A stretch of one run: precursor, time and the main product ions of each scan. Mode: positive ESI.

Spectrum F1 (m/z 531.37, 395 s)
strong (>30%): 531.37
medium (5-30%): 528.81 528.30 529.37 291.23 149.04 170.94 128.38 250.09 312.95 528.35
weak (<5%): 212.23 316.17 301.15

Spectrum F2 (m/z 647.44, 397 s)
strong (>30%): 647.44
medium (5-30%): 124.08 645.47 645.40 177.11
weak (<5%): 644.46 133.08 144.07 101.06 647.34 249.06 141.16 240.10 647.54

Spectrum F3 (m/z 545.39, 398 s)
strong (>30%): 545.39
weak (<5%): 543.41 149.42 542.40 542.81 542.67 516.28 210.61 261.62 144.08 535.97 168.55 324.32 102.56

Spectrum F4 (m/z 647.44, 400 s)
strong (>30%): 647.44
medium (5-30%): 133.08 645.47 175.13 141.16
weak (<5%): 644.43 517.32 103.07 645.73 645.41 154.05 221.66 269.24 340.19

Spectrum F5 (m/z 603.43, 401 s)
strong (>30%): 603.43
medium (5-30%): 601.46 177.11
weak (<5%): 601.32 503.32 133.09 271.15 188.11 221.14 325.27 326.26 167.18 447.29 301.83

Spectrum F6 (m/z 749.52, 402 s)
strong (>30%): 749.52
medium (5-30%): 133.08 746.47 117.09
weak (<5%): 747.49 747.54 213.11 489.28 251.10 746.82 746.15 257.24 233.17 749.66

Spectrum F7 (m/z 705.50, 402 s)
strong (>30%): 705.50
weak (<5%): 703.53 703.42 199.21 373.22 705.42 703.92 133.08 295.21 147.10 369.28 177.11 702.48 165.61

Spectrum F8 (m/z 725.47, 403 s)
strong (>30%): 725.46 722.47
medium (5-30%): 722.96 177.11 233.17 141.16 133.08 331.21 723.46 257.24 228.16 117.09 166.09 175.13

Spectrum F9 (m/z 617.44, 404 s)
strong (>30%): 617.45
medium (5-30%): 539.99
weak (<5%): 415.96 615.38 615.46 393.96 558.00 615.88 290.92 239.14 141.16 477.98 431.26 125.99

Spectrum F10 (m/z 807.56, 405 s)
strong (>30%): 807.56
medium (5-30%): 133.08
weak (<5%): 161.11 804.50 805.58 287.25 175.09 373.21 678.95 249.16 796.52 125.07 113.13 158.09

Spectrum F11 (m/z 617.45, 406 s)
strong (>30%): 617.45
medium (5-30%): 540.00
weak (<5%): 615.38 617.54 477.98 331.94 269.93 455.98 177.11 291.93 614.43 133.08 289.94 395.96

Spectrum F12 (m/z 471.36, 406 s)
strong (>30%): 471.36
medium (5-30%): 228.11 469.36
weak (<5%): 324.32 471.46 237.06 212.67 468.15 190.00 157.12 107.22 183.05 469.46 139.03

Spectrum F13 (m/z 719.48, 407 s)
strong (>30%): 719.48
medium (5-30%): 716.77
weak (<5%): 717.43 717.10 177.10 141.16 195.10 273.22 715.94 265.17 717.48 144.07 213.10 166.08

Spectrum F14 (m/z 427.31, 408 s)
strong (>30%): 427.31
medium (5-30%): 324.30 425.26 103.95 184.09 315.10 427.39
weak (<5%): 290.93 185.00 190.99 297.56 162.97 148.97 208.84

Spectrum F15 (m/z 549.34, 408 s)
strong (>30%): 549.34
medium (5-30%): 177.10 547.33 205.13
weak (<5%): 549.47 91.05 124.07 213.21 547.47 193.00 354.31 148.03 133.08 225.09

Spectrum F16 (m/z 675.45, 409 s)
strong (>30%): 675.45
weak (<5%): 673.46 133.07 141.15 117.08 177.10 329.17 672.60 221.12 237.15 166.08 199.19 287.18 161.10

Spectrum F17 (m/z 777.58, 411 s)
strong (>30%): 777.58
weak (<5%): 133.09 177.11 141.16 117.09 175.13 161.11 187.11 775.56 221.14 317.20 621.44 725.13 728.84

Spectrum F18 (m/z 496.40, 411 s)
strong (>30%): 496.40
medium (5-30%): 186.95 228.12 494.46 493.46 496.35 191.00 496.51 478.54 341.04 198.23
weak (<5%): 338.99 125.33 154.01

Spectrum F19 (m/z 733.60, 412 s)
strong (>30%): 733.60
weak (<5%): 117.10 133.10 141.17 177.13 199.22 730.66 731.89 221.15 257.27 730.56 287.20 151.09 688.85

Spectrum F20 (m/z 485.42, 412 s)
strong (>30%): 485.42
medium (5-30%): 240.25
weak (<5%): 483.46 57.80 149.04 98.10 102.11 248.07 363.77 158.98 240.28 156.06 198.07 244.92

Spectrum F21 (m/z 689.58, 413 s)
strong (>30%): 689.58
weak (<5%): 687.53 141.18 689.18 686.87 124.09 133.10 687.86 177.13 117.10 689.84 679.53 173.11 644.80

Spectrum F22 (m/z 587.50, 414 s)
strong (>30%): 587.50
medium (5-30%): 141.18 133.10
weak (<5%): 265.19 585.51 177.13 584.51 316.20 345.25 144.09 173.11 345.22 558.06 248.07

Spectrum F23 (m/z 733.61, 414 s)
strong (>30%): 733.61
medium (5-30%): 731.55 177.13 133.10 257.27 117.10 235.18 175.15 141.18 146.11 221.18 687.86 375.23 199.22

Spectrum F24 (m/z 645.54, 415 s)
strong (>30%): 645.54
medium (5-30%): 645.47
weak (<5%): 645.81 133.10 621.46 643.48 177.12 373.25 642.99 643.81 645.39 141.17 155.11 642.96

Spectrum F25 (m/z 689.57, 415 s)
strong (>30%): 689.57
medium (5-30%): 687.50 687.84 689.17 199.11 177.13 133.10 644.81 141.17 117.10
weak (<5%): 191.14 387.26 296.55 228.19

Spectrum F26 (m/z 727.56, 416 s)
strong (>30%): 727.56
medium (5-30%): 727.86 685.48 133.09 141.17 210.13 117.10 228.19 177.13
weak (<5%): 403.26 686.48 679.50 723.86 727.66

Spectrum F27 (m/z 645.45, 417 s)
strong (>30%): 645.45
weak (<5%): 645.39 133.08 177.10 643.39 643.73 117.08 144.07 645.72 205.13 477.24 371.22 258.24 343.19

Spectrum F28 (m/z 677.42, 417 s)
strong (>30%): 677.42
medium (5-30%): 133.08 675.45 677.76 117.08
weak (<5%): 316.20 674.74 199.08 166.08 191.12 177.10 630.70 417.22 141.16

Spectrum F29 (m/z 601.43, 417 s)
strong (>30%): 601.43
weak (<5%): 601.36 601.69 133.08 141.16 331.19 117.09 229.20 147.03 599.60 249.04 389.23 599.71 599.37

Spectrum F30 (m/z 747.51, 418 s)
strong (>30%): 747.52
medium (5-30%): 744.46 743.96
weak (<5%): 747.63 744.96 745.46 747.11 235.16 175.12 177.10 445.24 257.17 745.81 727.44

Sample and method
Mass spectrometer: maXis
This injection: method: aqueous extract, maXis; run type: blank
Study: Human dataset
